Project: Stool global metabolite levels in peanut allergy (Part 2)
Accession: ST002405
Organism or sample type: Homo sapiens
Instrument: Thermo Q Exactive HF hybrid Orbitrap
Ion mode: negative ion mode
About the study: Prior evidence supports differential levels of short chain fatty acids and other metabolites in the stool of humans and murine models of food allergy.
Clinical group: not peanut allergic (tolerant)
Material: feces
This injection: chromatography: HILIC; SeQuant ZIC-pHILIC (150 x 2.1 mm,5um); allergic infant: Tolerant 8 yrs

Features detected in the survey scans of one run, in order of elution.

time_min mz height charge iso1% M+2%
7.87 164.0849 7.5e4 - - -
7.87 96.2283 7.1e4 - - -
7.87 86.3662 6.5e4 - - -
7.90 101.0598 2.0e5 - - -
7.90 409.1252 1.5e5 - - -
7.90 153.5300 1.5e5 - - -
7.90 153.0338 1.4e5 - - -
7.90 177.0663 9.3e4 - - -
7.90 96.9687 9.0e4 - - -
7.90 79.9552 8.5e4 - - -
7.90 186.0765 7.2e4 - - -
7.90 512.1233 6.9e4 - - -
7.93 142.5422 2.0e5 - - -
7.93 204.0298 1.8e5 - - -
7.93 131.0838 1.6e5 - - -
7.93 90.9703 8.0e4 - - -
7.93 95.9792 7.2e4 - - -
7.93 165.0407 6.9e4 - - -
7.93 123.9010 6.6e4 - - -
7.93 150.4108 6.5e4 - - -
7.93 76.9687 6.0e4 - - -
7.96 304.9742 3.0e5 - - -
7.96 286.0932 2.8e5 - - -
7.96 231.0507 2.8e5 - - -
7.96 93.0335 1.8e5 - - -
7.96 116.0706 9.2e4 - - -
7.96 150.0659 8.2e4 - - -
7.96 228.0874 6.6e4 - - -
7.98 152.0653 2.9e5 - - -
7.98 351.0832 2.2e5 - - -
7.98 157.0611 1.9e5 - - -
7.98 349.0710 1.8e5 - - -
7.98 277.0928 1.4e5 - - -
7.98 432.1179 1.4e5 - - -
7.98 79.9556 1.2e5 - - -
7.98 114.0551 1.1e5 - - -
7.98 165.0300 8.6e4 - - -
7.98 136.0396 8.5e4 - - -
7.98 226.1208 5.8e4 - - -
8.01 147.0292 1.3e5 - - -
8.01 321.1090 1.2e5 - - -
8.01 238.0830 1.2e5 - - -
8.01 140.0056 9.8e4 - - -
8.01 158.0449 9.5e4 - - -
8.01 115.0392 9.3e4 - - -
8.01 99.5458 8.6e4 - - -
8.01 160.0503 8.4e4 - - -
8.01 122.0240 7.8e4 - - -
8.01 209.0116 7.4e4 - - -
8.01 343.2348 6.8e4 - - -
8.01 227.1284 5.5e4 - - -
8.01 121.7920 4.7e4 - - -
8.04 128.0710 2.7e5 - - -
8.04 144.9748 2.4e5 - - -
8.04 193.0713 2.3e5 - - -
8.04 185.0562 1.9e5 - - -
8.04 131.0342 1.7e5 - - -
8.04 144.0785 1.7e5 - - -
8.04 145.0329 1.1e5 - - -
8.04 185.0929 9.3e4 - - -
8.04 188.0017 8.7e4 - - -
8.04 160.9882 7.4e4 - - -
8.04 327.0868 6.8e4 - - -
8.04 257.0665 6.0e4 - - -
8.04 96.9763 5.7e4 - - -
8.04 172.0244 5.7e4 - - -
8.04 289.0553 5.5e4 - - -
8.06 139.0351 3.3e5 - - -
8.06 126.0188 3.3e5 - - -
8.06 229.1078 1.2e5 - - -
8.06 132.0930 8.7e4 - - -
8.06 146.0471 8.6e4 - - -
8.06 264.0877 6.7e4 - - -
8.06 98.0236 5.8e4 - - -
8.09 132.0907 1.6e5 - - -
8.09 407.0879 1.6e5 1 14 -
8.09 101.0235 8.9e4 - - -
8.09 114.9354 6.2e4 - - -
8.09 80.9640 5.5e4 - - -
8.12 149.0465 2.7e5 - - -
8.12 276.0989 2.0e5 - - -
8.12 202.0176 1.7e5 - - -
8.12 193.0173 1.4e5 - - -
8.12 135.0444 1.3e5 - - -
8.12 203.0556 1.2e5 - - -
8.12 229.1554 1.1e5 - - -
8.12 140.0059 1.1e5 - - -
8.12 93.0448 1.1e5 - - -
8.12 339.0933 1.0e5 - - -
8.12 214.0829 1.0e5 - - -
8.12 185.0923 9.8e4 - - -
8.12 243.1235 8.9e4 - - -
8.12 293.1027 8.9e4 - - -
8.12 327.0754 7.4e4 - - -
8.12 270.1119 6.0e4 - - -
8.12 107.8834 5.6e4 - - -
8.12 171.0294 5.4e4 - - -
8.12 375.0961 5.3e4 - - -
8.12 174.0402 5.1e4 - - -
8.12 126.9042 5.0e4 - - -
8.12 130.0331 4.8e4 - - -
8.12 235.1701 4.7e4 - - -
8.12 242.1034 4.6e4 - - -
8.12 130.1406 4.6e4 - - -
8.14 139.0363 2.6e5 - - -
8.14 166.0537 2.3e5 - - -
8.14 277.0500 2.3e5 - - -
8.14 441.1795 2.2e5 1 24 -
8.14 289.1659 2.1e5 - - -
8.14 121.0287 1.2e5 - - -
8.14 119.0341 1.0e5 - - -
8.14 335.0622 9.8e4 - - -
8.14 223.0608 8.0e4 - - -
8.14 117.0184 5.8e4 - - -
8.14 79.9562 5.5e4 - - -
8.14 102.0550 5.0e4 - - -
8.14 170.0453 4.9e4 - - -
8.17 146.0453 2.9e5 - - -
8.17 128.0712 1.3e5 - - -
8.17 115.0757 1.3e5 - - -
8.17 508.2189 8.7e4 - - -
8.17 391.0915 8.1e4 - - -
8.17 145.0500 7.8e4 - - -
8.17 183.0325 7.1e4 - - -
8.17 241.0827 7.1e4 - - -
8.17 137.0638 6.1e4 - - -
8.17 127.0393 5.8e4 - - -
8.17 87.0076 5.6e4 - - -
8.17 188.0357 5.5e4 - - -
8.17 190.0716 5.3e4 - - -
8.17 129.0914 4.7e4 - - -
8.17 199.0722 4.4e4 - - -
8.19 215.0556 3.0e5 - - -
8.19 148.0112 1.6e5 - - -
8.19 138.0190 1.5e5 - - -
8.19 245.0665 1.4e5 - - -
8.19 463.1126 1.3e5 - - -
8.19 227.0227 1.2e5 - - -
8.19 301.2601 1.1e5 - - -
8.19 203.0559 1.1e5 - - -
8.19 364.1514 9.0e4 - - -
8.19 255.0985 7.7e4 - - -
8.19 301.0736 7.1e4 - - -
8.19 256.0829 7.0e4 - - -
8.19 188.0559 6.9e4 - - -
8.19 176.0018 6.7e4 - - -
8.19 149.0424 6.4e4 - - -
8.19 369.0492 5.7e4 - - -
8.19 95.9790 5.2e4 - - -
8.19 255.1235 4.9e4 - - -
8.19 154.0867 4.9e4 - - -
8.19 138.0553 4.4e4 - - -
8.19 213.0511 4.4e4 - - -
8.19 287.0969 4.4e4 - - -
8.22 154.0570 3.3e5 - - -
8.22 274.0933 2.8e5 1 19 -
8.22 189.0401 2.3e5 - - -
8.22 211.0721 2.0e5 - - -
8.22 125.0349 1.8e5 - - -
8.22 230.1031 1.7e5 - - -
8.22 364.1610 1.2e5 - - -
8.22 275.0771 1.1e5 - - -
8.22 225.0643 1.1e5 - - -
8.22 176.0560 1.0e5 - - -
8.22 216.0986 7.1e4 - - -
8.22 197.0453 6.8e4 - - -
8.22 252.1353 6.7e4 - - -
8.22 143.0343 6.2e4 - - -
8.22 207.0870 5.4e4 - - -
8.22 261.0615 5.4e4 - - -
8.22 124.9903 5.2e4 - - -
8.25 93.0448 1.6e5 - - -
8.25 94.0288 1.1e5 - - -
8.25 124.9908 8.2e4 - - -
8.25 180.0662 7.4e4 - - -
8.25 174.0408 6.8e4 - - -
8.25 88.0393 6.4e4 - - -
8.25 189.0763 6.4e4 - - -
8.25 258.0619 6.3e4 - - -
8.25 218.0667 6.3e4 - - -
8.25 386.0939 5.1e4 - - -
8.25 117.0548 4.9e4 - - -
8.25 232.0726 4.8e4 - - -
8.25 103.9978 4.7e4 - - -
8.25 130.0505 4.7e4 - - -
8.27 148.0754 2.5e5 - - -
8.27 229.0716 1.8e5 - - -
8.27 287.0773 1.1e5 - - -
8.27 219.0507 9.4e4 - - -
8.27 344.1825 7.7e4 - - -
8.27 253.0829 7.1e4 - - -
8.27 96.9688 6.4e4 - - -
8.27 200.0561 6.2e4 - - -
8.27 89.0384 5.7e4 - - -
8.27 278.1246 5.7e4 - - -
8.27 298.0968 5.4e4 - - -
8.27 509.2235 5.2e4 - - -
8.27 199.0244 5.0e4 - - -
8.27 397.1614 4.9e4 - - -
8.27 271.0937 4.7e4 - - -
8.30 305.0876 2.7e5 - - -
8.30 175.0606 2.5e5 - - -
8.30 189.0335 1.6e5 - - -
8.30 169.0171 1.5e5 - - -
8.30 100.0394 1.1e5 - - -
8.30 259.0726 1.1e5 - - -
8.30 405.1191 1.0e5 - - -
8.30 135.0445 6.8e4 - - -
8.30 144.0660 5.7e4 - - -
8.30 96.9764 5.0e4 - - -
8.32 259.1298 2.7e5 1 13 -
8.32 287.0708 1.3e5 - - -
8.32 128.0346 1.0e5 - - -
8.32 214.0718 8.9e4 - - -
8.32 182.0454 8.1e4 - - -
8.32 256.0936 7.3e4 - - -
8.32 203.0291 7.0e4 - - -
8.32 167.0345 5.2e4 - - -
8.34 130.1139 1.2e5 - - -
8.34 94.0289 1.0e5 - - -
8.34 267.0987 9.4e4 - - -
8.34 143.0708 6.3e4 - - -
8.34 89.0079 6.3e4 - - -
8.34 299.1249 6.1e4 - - -
8.34 203.0309 6.0e4 - - -
8.34 287.1501 5.2e4 - - -
8.34 314.0731 5.2e4 - - -
8.34 365.0897 5.1e4 - - -
8.34 206.9963 4.7e4 - - -
8.37 217.1079 2.7e5 - - -
8.37 201.1242 1.3e5 - - -
8.37 266.1146 1.3e5 - - -
8.37 89.0085 4.8e4 - - -
8.37 156.0489 4.5e4 - - -
8.37 166.0503 4.5e4 - - -
8.40 289.1405 8.3e4 - - -
8.40 292.1402 7.3e4 - - -
8.42 172.0069 1.9e5 - - -
8.42 287.1248 1.4e5 - - -
8.42 481.1370 4.9e4 - - -
8.44 259.0822 1.2e5 - - -
8.44 121.0287 1.0e5 - - -
8.44 359.0843 9.0e4 - - -
8.44 428.1404 8.0e4 - - -
8.44 245.1392 6.2e4 - - -
8.44 185.0930 5.9e4 - - -
8.44 115.0394 5.8e4 - - -
8.44 235.1700 5.6e4 - - -
8.44 249.0978 4.6e4 - - -
8.46 215.0670 8.6e4 - - -
8.46 127.0393 6.1e4 - - -
8.46 212.0407 5.3e4 - - -
8.46 95.9792 5.2e4 - - -
8.46 130.0628 4.8e4 - - -
8.49 119.0342 1.1e5 - - -
8.49 115.0756 9.5e4 - - -
8.49 341.1216 7.8e4 - - -
8.49 147.0656 7.6e4 - - -
8.49 189.0768 5.5e4 - - -
8.49 300.1197 4.5e4 - - -
8.49 304.1037 4.4e4 - - -
8.51 235.0821 3.0e5 - - -
8.51 171.0655 2.6e5 - - -
8.51 159.0657 2.3e5 - - -
8.51 158.0453 2.3e5 - - -
8.51 217.0285 2.0e5 - - -
8.51 253.0717 1.7e5 - - -
8.51 201.0513 1.6e5 - - -
8.51 378.1151 1.5e5 - - -
8.51 257.0663 1.1e5 - - -
8.51 100.0394 1.1e5 - - -
8.51 294.1187 8.2e4 - - -
8.51 193.0349 7.6e4 - - -
8.51 204.0298 7.4e4 - - -
8.51 320.1726 6.8e4 - - -
8.51 171.0407 5.7e4 - - -
8.51 291.0402 5.0e4 - - -
8.51 198.0152 4.9e4 - - -
8.51 190.0910 4.9e4 - - -
8.51 103.9979 4.8e4 - - -
8.54 220.0823 9.6e4 - - -
8.54 143.0344 7.3e4 - - -
8.54 260.1140 5.5e4 - - -
8.54 90.0269 5.4e4 - - -
8.54 228.0626 4.9e4 - - -
8.54 242.0780 4.8e4 - - -
8.57 101.0234 2.0e5 - - -
8.57 289.0927 1.6e5 - - -
8.57 254.1033 9.0e4 - - -
8.57 88.0392 8.2e4 - - -
8.57 72.9920 7.5e4 - - -
8.57 146.0454 6.9e4 - - -
8.57 146.0816 6.8e4 - - -
8.57 137.0600 6.6e4 - - -
8.57 157.0609 5.7e4 - - -
8.57 156.9897 5.5e4 - - -
8.57 198.0889 4.8e4 - - -
8.57 117.0548 4.5e4 - - -
8.57 361.0930 4.5e4 - - -
8.59 214.0213 2.7e5 - - -
8.59 261.1340 1.6e5 - - -
8.59 372.1155 1.3e5 - - -
8.59 292.1664 8.1e4 - - -
8.59 108.0189 7.5e4 - - -
8.59 201.0767 5.7e4 - - -
8.59 129.0550 5.4e4 - - -
8.59 290.0705 5.1e4 - - -
8.59 213.0003 4.5e4 - - -
8.61 215.0557 2.6e5 - - -
8.61 235.0082 2.3e5 - - -
8.61 293.1144 1.8e5 - - -
8.61 363.0615 1.3e5 - - -
8.61 108.0195 1.1e5 - - -
8.61 165.0552 1.1e5 - - -
8.61 151.4669 1.0e5 - - -
8.61 265.0927 7.4e4 - - -
8.61 147.0292 6.0e4 - - -
8.61 261.0616 5.9e4 - - -
8.61 261.0987 5.6e4 - - -
8.61 349.0706 5.5e4 - - -
8.61 326.1239 5.4e4 - - -
8.61 122.0238 5.3e4 - - -
8.61 218.0669 5.3e4 - - -
8.61 170.0941 4.8e4 - - -
8.63 325.0413 3.4e5 - - -
8.63 217.0713 2.2e5 - - -
8.63 247.1184 2.1e5 - - -
8.63 214.0829 2.1e5 - - -
8.63 121.0286 1.4e5 - - -
8.63 246.0981 1.3e5 - - -
8.63 150.5858 1.2e5 - - -
8.63 191.0181 9.1e4 - - -
8.63 192.0329 8.2e4 - - -
8.63 96.9687 7.1e4 - - -
8.63 397.1864 7.0e4 - - -
8.63 424.1114 6.9e4 - - -
8.63 281.0322 6.6e4 - - -
8.63 331.0896 5.8e4 - - -
8.63 157.0863 5.1e4 - - -
8.63 346.1616 4.9e4 - - -
8.63 304.0565 4.5e4 - - -
8.65 377.0405 1.2e5 - - -
8.65 180.0522 1.1e5 - - -
8.65 188.0671 9.9e4 - - -
8.65 201.0762 7.6e4 - - -
8.65 371.1318 6.3e4 - - -
8.65 270.1093 5.9e4 - - -
8.65 238.0832 4.8e4 - - -
8.65 145.0610 4.5e4 - - -
8.65 94.9628 4.5e4 - - -
8.65 237.0974 4.5e4 - - -
8.68 301.0564 1.7e5 - - -
8.68 228.0985 1.7e5 - - -
8.68 395.0954 6.8e4 - - -
8.68 93.5456 6.0e4 - - -
8.68 127.0634 5.9e4 - - -
8.68 181.0361 5.5e4 - - -
8.68 273.1092 5.5e4 - - -
8.68 217.0350 4.5e4 - - -
8.70 330.1667 1.4e5 - - -
8.70 101.0235 1.4e5 - - -
8.70 191.0995 9.3e4 - - -
8.70 203.0665 8.4e4 - - -
8.70 93.5458 6.9e4 - - -
8.70 127.0392 6.4e4 - - -
8.70 231.1233 5.7e4 - - -
8.72 166.0537 2.1e5 - - -
8.72 223.0819 2.0e5 - - -
8.72 125.0349 1.9e5 - - -
8.72 172.0610 1.3e5 - - -
8.72 333.1302 1.2e5 - - -
8.72 236.0595 1.1e5 - - -
8.72 383.2077 8.5e4 1 41 -
8.72 329.2193 8.4e4 - - -
8.72 203.0672 8.1e4 - - -
8.72 185.0450 7.9e4 - - -
8.72 131.0706 7.0e4 - - -
8.72 313.1039 6.7e4 - - -
8.72 351.1296 6.5e4 - - -
8.72 140.0344 6.4e4 - - -
8.72 255.1094 5.9e4 - - -
8.72 209.0119 5.7e4 - - -
8.72 176.0561 5.6e4 - - -
8.72 143.0344 5.3e4 - - -
8.72 226.0103 5.3e4 - - -
8.72 456.1799 4.8e4 - - -
8.72 607.2105 4.8e4 - - -
8.75 459.1189 2.5e5 1 26 -
8.75 249.0614 2.2e5 1 11 -
8.75 145.0500 7.0e4 - - -
8.75 115.0391 6.7e4 - - -
8.75 124.0395 6.2e4 - - -
8.75 135.0444 5.0e4 - - -
8.77 115.0756 1.1e5 - - -
8.77 335.0616 6.5e4 - - -
8.77 387.1085 6.1e4 - - -
8.77 116.0346 4.9e4 - - -
8.80 349.0456 1.5e5 - - -
8.80 437.1661 1.4e5 1 23 -
8.80 364.1247 9.7e4 - - -
